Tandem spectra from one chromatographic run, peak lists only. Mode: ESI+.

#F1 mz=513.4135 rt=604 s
(77.0909 58); (87.0411 60); (121.1019 58); (165.1259 78); (195.1213 71); (242.2849 55); (256.2606 61); (275.1862 55); (276.7747 54); (281.2839 73); (288.9500 54); (302.8455 60); (345.9793 54); (397.3625 54); (401.2314 61); (510.3243 55); (511.3775 55); (513.4124 999)

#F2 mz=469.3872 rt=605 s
(101.0599 112); (109.0639 88); (171.1026 112); (196.1779 97); (214.1426 92); (217.0350 110); (227.0911 121); (230.2353 116); (283.0871 109); (289.2035 105); (292.3185 99); (309.1112 107); (358.3073 120); (409.2586 118); (428.3527 86); (450.9880 123); (467.3140 96); (469.3876 999)

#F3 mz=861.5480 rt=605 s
(415.1750 868); (416.1776 301); (471.2371 999); (472.2383 237); (527.2992 885); (528.3033 311); (563.2244 253); (564.2269 127); (581.2382 325); (582.2411 121); (583.3618 83); (619.2866 210); (620.2953 94); (637.3008 216); (638.2985 96); (675.3517 196); (693.3579 115); (731.4161 160)

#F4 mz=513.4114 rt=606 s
(117.0928 27); (132.0874 29); (153.1167 27); (169.0776 27); (173.1338 28); (190.8792 29); (256.2593 56); (280.8734 22); (283.2715 22); (335.9838 25); (380.8120 25); (402.2347 31); (428.8252 27); (432.1288 28); (457.2948 27); (510.4100 33); (511.2771 25); (513.4121 999)

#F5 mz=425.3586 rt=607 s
(90.9752 53); (123.1203 50); (130.1571 72); (137.0938 60); (142.1246 32); (228.9396 44); (241.0792 32); (278.1714 54); (283.2938 40); (293.3077 48); (325.3280 51); (331.8210 46); (401.6686 38); (408.1405 34); (422.3744 52); (425.3604 999)

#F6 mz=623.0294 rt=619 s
(80.9464 287); (165.0928 274); (249.1307 304); (256.1353 304); (264.2715 467); (269.3025 274); (302.1336 274); (311.9467 283); (369.3792 279); (414.9853 536); (415.9753 287); (475.9990 352); (477.9882 583); (540.0038 326); (558.0139 634); (559.0128 382); (619.3597 300); (623.0327 999)

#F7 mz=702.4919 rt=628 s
(101.0956 155); (111.1180 157); (137.1054 157); (156.0925 157); (157.1199 362); (158.1232 245); (177.1234 159); (184.0745 999); (184.1037 202); (233.1759 207); (264.1916 202); (429.2736 161); (499.0621 140); (563.4988 420); (568.3615 140); (605.5480 289); (606.2928 151); (699.4545 170)

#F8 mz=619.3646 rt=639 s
(87.0466 335); (109.0970 257); (166.0902 441); (172.0712 369); (228.9731 315); (240.9130 752); (242.2848 247); (264.2697 553); (265.2755 247); (300.2840 301); (333.9505 247); (399.2349 276); (413.9702 306); (478.0083 276); (540.0134 252); (616.5625 475); (617.5217 252); (619.3642 999)

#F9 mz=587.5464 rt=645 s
(149.0728 139); (212.2177 134); (233.1727 132); (283.2654 116); (302.2189 137); (308.1152 109); (334.2296 125); (380.2378 127); (461.2947 116); (465.7542 141); (469.3493 137); (493.9990 127); (524.5903 116); (546.4674 114); (558.1041 125); (568.3932 116); (579.0203 123); (587.5452 999)

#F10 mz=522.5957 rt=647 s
(135.1180 130); (215.0449 108); (215.1440 112); (260.1580 106); (261.1665 121); (300.1882 112); (326.3149 106); (379.0258 125); (381.3228 123); (440.1867 130); (466.3553 123); (481.4007 130); (484.3535 112); (503.4996 106); (519.4088 106); (520.3508 114); (520.4119 142); (522.5917 999)

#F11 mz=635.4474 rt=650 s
(87.0465 120); (163.1409 162); (199.2494 122); (223.1598 116); (253.2699 116); (264.2658 541); (265.2741 112); (266.2701 122); (282.2728 150); (283.2539 118); (283.2840 165); (409.1877 140); (522.3124 116); (539.0122 128); (539.9633 108); (564.4625 118); (633.4277 421); (635.4519 999)

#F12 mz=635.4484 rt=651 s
(151.1504 142); (253.2731 128); (264.2682 279); (282.2778 301); (284.2920 114); (311.2919 261); (333.2313 128); (409.1793 134); (447.2591 132); (476.2507 118); (523.3237 307); (524.3193 140); (534.5862 124); (579.3797 142); (618.6151 155); (633.4340 449); (633.5053 207); (635.4476 999)

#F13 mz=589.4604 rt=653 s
(87.0409 90); (95.0838 97); (117.0886 118); (157.1200 111); (234.2123 104); (239.1665 95); (271.3380 108); (281.2701 132); (311.3146 108); (313.2098 90); (347.1149 95); (475.1885 92); (479.3097 90); (496.3352 125); (525.2833 109); (545.3441 88); (556.7296 104); (587.5455 999)

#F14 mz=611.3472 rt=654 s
(80.9461 96); (87.0446 111); (97.0986 115); (251.2555 96); (263.1972 254); (299.3061 109); (313.1810 999); (314.1837 404); (316.3203 105); (339.2821 100); (349.1436 113); (351.2490 107); (499.3110 117); (532.6208 142); (533.4928 107); (553.3930 870); (554.3901 384); (608.5323 111)

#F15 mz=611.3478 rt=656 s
(169.0494 142); (203.1264 105); (263.1990 165); (283.2542 131); (309.2754 115); (311.2572 115); (313.0891 104); (313.1797 999); (313.2367 133); (314.1847 111); (314.2206 133); (315.1917 155); (497.2927 115); (553.3896 801); (554.3947 174); (559.3458 117); (609.3373 174); (611.3528 120)

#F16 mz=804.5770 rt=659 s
(140.9681 63); (146.9784 65); (167.8622 62); (184.0736 142); (190.1219 65); (232.9816 67); (272.1621 218); (273.1715 118); (274.1786 999); (274.2181 94); (275.1832 349); (276.1582 186); (313.1790 96); (553.4028 151); (569.3841 63); (570.4045 67); (641.6282 63); (721.9890 61)

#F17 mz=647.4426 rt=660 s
(116.0816 119); (147.0482 126); (193.0464 207); (211.0615 355); (229.0657 186); (262.2518 170); (264.2681 299); (265.2674 174); (286.1446 209); (304.1627 128); (332.1431 116); (350.1579 155); (535.3262 147); (575.0568 121); (588.4341 133); (616.7874 132); (645.4795 153); (647.4438 999)

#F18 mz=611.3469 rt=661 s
(87.0465 143); (115.0881 119); (117.0907 121); (131.0318 119); (193.0523 130); (255.2406 130); (263.1988 247); (264.2628 117); (313.1806 999); (314.1828 130); (315.1712 130); (324.2499 139); (341.2732 128); (553.3854 763); (554.3878 351); (555.4033 243); (588.3665 124); (609.3426 143)

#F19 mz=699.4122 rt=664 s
(105.0022 61); (117.0907 55); (124.0861 60); (157.1250 70); (170.0639 51); (184.0723 132); (247.2355 55); (281.0568 49); (289.1084 54); (341.2036 50); (437.7629 76); (475.2839 66); (488.5495 46); (531.3464 59); (553.3829 85); (599.5101 69); (697.4915 60); (699.4156 999)

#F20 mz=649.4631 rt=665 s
(80.9515 82); (191.1018 74); (193.0496 98); (213.0799 119); (254.1446 75); (262.2523 100); (263.2488 72); (264.2698 175); (265.0713 68); (282.2745 78); (477.3129 87); (536.3274 88); (537.3362 132); (567.0961 76); (589.4479 106); (589.5345 110); (647.4412 272); (649.4628 999)

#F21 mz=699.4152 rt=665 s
(80.9497 164); (99.0436 176); (145.0856 271); (166.0974 137); (167.1420 135); (184.0721 157); (260.1694 144); (311.2903 219); (331.2023 128); (403.3080 132); (423.7648 144); (427.4597 123); (563.6268 125); (605.5397 123); (654.9601 137); (696.5581 150); (697.6288 144); (699.4176 999)

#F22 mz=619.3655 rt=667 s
(90.9753 248); (95.0896 252); (188.9397 232); (189.9959 224); (264.2733 224); (313.1819 429); (436.2418 260); (455.9779 260); (477.9781 216); (540.0109 248); (574.3663 271); (578.8915 220); (604.5664 216); (616.5787 397); (617.4448 220); (617.4962 248); (617.5855 326); (619.3620 999)

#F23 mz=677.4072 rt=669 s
(87.0447 163); (122.1035 125); (193.0496 135); (260.1685 211); (260.2037 147); (272.1703 145); (276.1628 158); (310.3037 178); (547.3700 142); (565.3035 150); (566.3627 178); (578.5189 137); (614.2141 140); (615.5056 137); (623.4166 132); (631.4008 198); (645.3654 130); (677.4133 999)

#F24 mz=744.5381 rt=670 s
(120.9641 133); (164.0090 286); (179.1385 111); (185.0720 102); (189.0714 108); (198.0591 119); (249.2593 102); (290.1417 148); (308.1486 192); (309.1660 105); (416.0508 98); (578.5383 164); (600.5007 145); (603.5404 145); (605.5428 211); (684.5275 211); (742.5212 278); (744.5346 999)

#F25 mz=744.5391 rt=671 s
(164.0104 184); (205.0849 125); (244.1449 144); (251.0952 174); (269.0977 340); (441.2473 144); (604.5366 167); (615.4857 189); (615.5176 175); (616.4984 129); (682.5032 136); (684.5134 193); (685.5081 198); (698.4875 151); (740.5208 138); (741.5295 146); (742.5841 155); (744.5374 999)

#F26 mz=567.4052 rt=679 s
(97.1005 154); (177.1640 141); (252.2686 137); (264.2704 324); (281.2940 227); (282.2768 999); (283.2880 242); (309.3261 290); (310.3094 614); (311.3115 368); (313.1777 320); (313.2201 141); (327.1913 259); (327.3314 194); (345.2025 145); (564.5092 168); (565.5650 164); (567.4000 225)

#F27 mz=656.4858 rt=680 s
(117.0928 155); (195.0681 130); (216.9408 146); (264.1222 186); (283.2604 289); (298.2820 125); (336.2059 117); (337.2820 119); (365.2977 117); (432.2372 203); (434.3215 130); (544.3585 339); (546.3741 180); (547.3759 330); (589.4612 146); (612.5544 125); (616.9854 117); (656.4880 999)

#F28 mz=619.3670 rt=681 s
(80.9479 112); (125.9933 118); (182.9011 116); (260.1684 123); (262.2470 215); (331.9503 123); (387.7874 131); (417.2550 131); (479.6709 140); (515.3094 142); (540.0082 210); (561.4485 138); (573.3725 135); (574.3683 163); (594.8939 137); (616.5656 189); (617.3858 196); (619.3648 999)

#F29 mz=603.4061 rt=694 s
(115.9641 135); (162.9031 128); (177.1086 121); (322.1485 151); (338.3161 95); (345.2285 118); (404.9702 116); (458.4049 100); (463.2140 123); (487.4471 105); (516.4185 112); (551.3159 135); (557.4144 137); (601.3206 105); (601.3789 98); (601.5084 123); (601.5822 105); (603.4053 999)

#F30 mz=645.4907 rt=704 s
(90.9792 98); (212.2385 118); (233.1733 109); (264.2697 95); (281.1605 95); (282.2815 87); (317.2513 80); (415.0334 96); (426.3309 80); (453.2323 90); (503.0544 77); (521.1734 85); (530.3531 117); (576.5005 77); (586.4338 95); (608.4212 999); (628.5499 91); (642.5981 87)

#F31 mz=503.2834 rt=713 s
(95.0489 132); (111.0008 154); (175.0643 135); (272.8955 146); (295.1867 151); (300.1494 170); (339.1577 191); (358.1912 151); (359.1992 125); (386.9932 138); (392.8378 117); (457.2768 268); (458.2885 130); (461.3593 135); (500.5180 138); (501.3254 175); (501.3699 252); (503.2833 999)

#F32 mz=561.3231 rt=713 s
(80.0295 81); (106.9709 141); (139.0935 107); (207.1291 86); (255.2923 90); (265.2785 103); (328.2209 81); (443.1445 105); (445.2477 85); (457.2770 88); (465.0857 101); (504.3431 81); (515.3245 101); (516.3208 111); (518.3177 103); (559.3811 310); (559.5134 178); (561.3241 999)

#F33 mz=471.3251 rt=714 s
(80.9495 90); (101.0574 115); (104.9713 92); (135.0021 134); (190.1626 83); (217.0721 75); (228.0677 130); (233.1177 134); (318.7849 85); (336.1250 73); (413.1305 73); (423.2072 107); (427.1832 79); (427.2759 88); (429.2605 88); (443.1432 73); (469.3835 273); (471.3274 999)

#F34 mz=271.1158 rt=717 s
(130.0619 75); (133.0509 115); (146.0594 216); (147.0683 169); (152.0459 63); (161.0764 60); (162.0542 73); (174.0655 72); (175.0624 999); (176.0668 96); (186.0551 421); (187.0563 68); (188.0714 381); (188.1617 71); (200.0698 146); (202.0876 184); (216.1013 64); (241.1038 67)

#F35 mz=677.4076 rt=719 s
(135.0070 156); (162.0491 131); (234.9702 145); (251.1294 172); (304.6949 118); (310.3174 129); (419.3770 148); (496.2550 129); (515.0459 208); (530.8603 115); (543.4281 129); (551.3391 156); (609.3361 115); (610.3621 120); (616.5010 110); (674.5165 120); (674.6662 110); (677.4003 999)

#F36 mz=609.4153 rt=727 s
(87.0446 116); (178.0860 122); (232.9786 80); (254.9809 104); (282.2810 96); (309.3343 86); (439.3112 100); (479.2615 82); (549.5343 133); (553.3807 80); (566.1021 80); (571.0031 94); (592.3751 94); (606.3174 94); (607.3254 143); (607.4290 80); (607.5218 179); (609.4171 999)

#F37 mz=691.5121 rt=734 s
(81.0708 116); (131.0707 92); (137.1313 87); (181.1287 97); (184.0715 87); (232.8850 105); (243.2853 86); (309.2929 83); (379.3284 92); (577.3617 237); (578.3715 97); (579.3831 124); (579.4379 86); (689.4501 178); (689.4656 304); (689.4920 319); (689.5570 95); (691.5081 999)

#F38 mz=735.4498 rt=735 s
(184.0746 617); (200.9476 166); (213.0845 147); (239.8769 183); (260.1874 180); (281.1631 186); (341.1958 169); (391.2551 142); (427.4675 156); (449.0092 161); (467.3257 180); (480.2234 139); (591.5392 150); (611.0497 164); (625.4275 147); (733.5443 205); (733.6528 153); (735.4427 999)

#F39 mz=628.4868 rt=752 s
(83.0869 117); (216.9271 114); (299.0666 99); (311.2966 90); (326.3736 88); (334.2930 95); (353.3137 88); (372.9604 112); (378.9848 90); (438.2845 100); (560.5029 999); (561.5062 387); (568.3486 88); (578.5735 83); (587.0045 85); (588.2820 129); (589.3608 87); (625.6094 102)

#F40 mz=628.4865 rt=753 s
(87.0428 69); (133.0970 91); (147.1570 74); (242.2847 112); (264.2688 69); (288.1427 71); (301.0559 71); (319.2156 69); (419.4182 89); (444.3508 88); (540.3933 72); (560.5019 999); (561.4998 425); (561.5794 85); (562.4479 80); (562.7921 120); (584.9485 85); (626.4133 71)

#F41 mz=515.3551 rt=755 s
(193.1466 109); (256.2597 132); (257.2651 149); (274.2901 113); (283.2708 106); (284.3025 149); (336.0792 132); (336.8084 104); (363.7956 106); (381.8803 142); (399.1755 111); (426.8033 118); (469.3262 168); (470.3053 158); (471.3405 123); (512.5019 130); (513.5123 243); (515.3536 999)

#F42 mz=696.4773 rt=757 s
(87.0453 150); (119.0826 97); (181.1343 150); (258.2745 118); (304.2693 152); (310.1260 108); (312.2932 125); (327.3293 97); (448.4340 103); (540.6024 101); (542.9992 116); (560.5031 999); (561.5029 376); (562.5052 114); (629.5112 144); (692.6047 99); (693.3792 137); (693.4661 146)

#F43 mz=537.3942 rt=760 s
(252.2674 170); (253.2711 52); (256.2621 42); (264.2690 999); (265.2723 290); (282.2799 147); (283.2783 77); (537.3937 683)

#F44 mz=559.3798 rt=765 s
(88.0453 187); (104.9981 147); (145.0761 130); (152.1517 171); (278.2214 152); (312.3029 185); (361.1458 152); (374.8695 157); (411.2632 130); (487.9785 130); (514.3835 141); (515.3177 228); (516.3329 171); (532.3412 125); (548.0585 130); (557.3688 163); (557.4349 155); (559.3808 999)

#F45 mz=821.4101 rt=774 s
(156.1376 113); (157.1003 187); (157.1427 149); (158.1310 119); (164.0064 111); (166.0980 142); (184.0781 111); (359.2675 193); (403.3366 151); (480.2988 119); (488.3237 123); (537.3852 121); (607.3961 125); (685.4348 999); (685.7053 138); (686.4451 429); (687.4524 268); (773.4199 117)

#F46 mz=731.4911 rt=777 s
(405.2581 44); (685.3879 42); (686.4367 999); (686.5573 74); (687.4404 818); (688.4443 259); (689.4473 46); (690.4470 64)

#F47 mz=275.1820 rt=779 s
(102.0898 105); (124.8738 109); (146.0595 282); (146.9525 105); (147.0692 248); (155.0740 97); (156.9735 112); (157.0532 97); (162.0639 105); (175.0650 999); (176.0672 295); (187.0568 136); (188.0704 517); (188.0926 98); (189.0737 125); (190.1117 101); (223.1159 115); (275.1856 183)

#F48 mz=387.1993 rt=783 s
(82.9490 114); (91.0569 121); (111.0114 143); (116.0328 143); (127.1496 145); (195.1128 105); (215.1180 134); (216.9148 140); (220.2121 103); (243.1240 105); (283.1525 182); (324.3351 99); (325.3311 114); (330.0785 105); (341.1901 248); (359.1429 116); (385.2545 290); (387.1977 999)

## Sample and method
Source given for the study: Homo sapiens
Instrument: maXis
Preparation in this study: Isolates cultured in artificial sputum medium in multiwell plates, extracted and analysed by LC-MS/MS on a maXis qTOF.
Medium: artificial sputum medium
Material: culture
Title: CF Strains ASM Media
Repository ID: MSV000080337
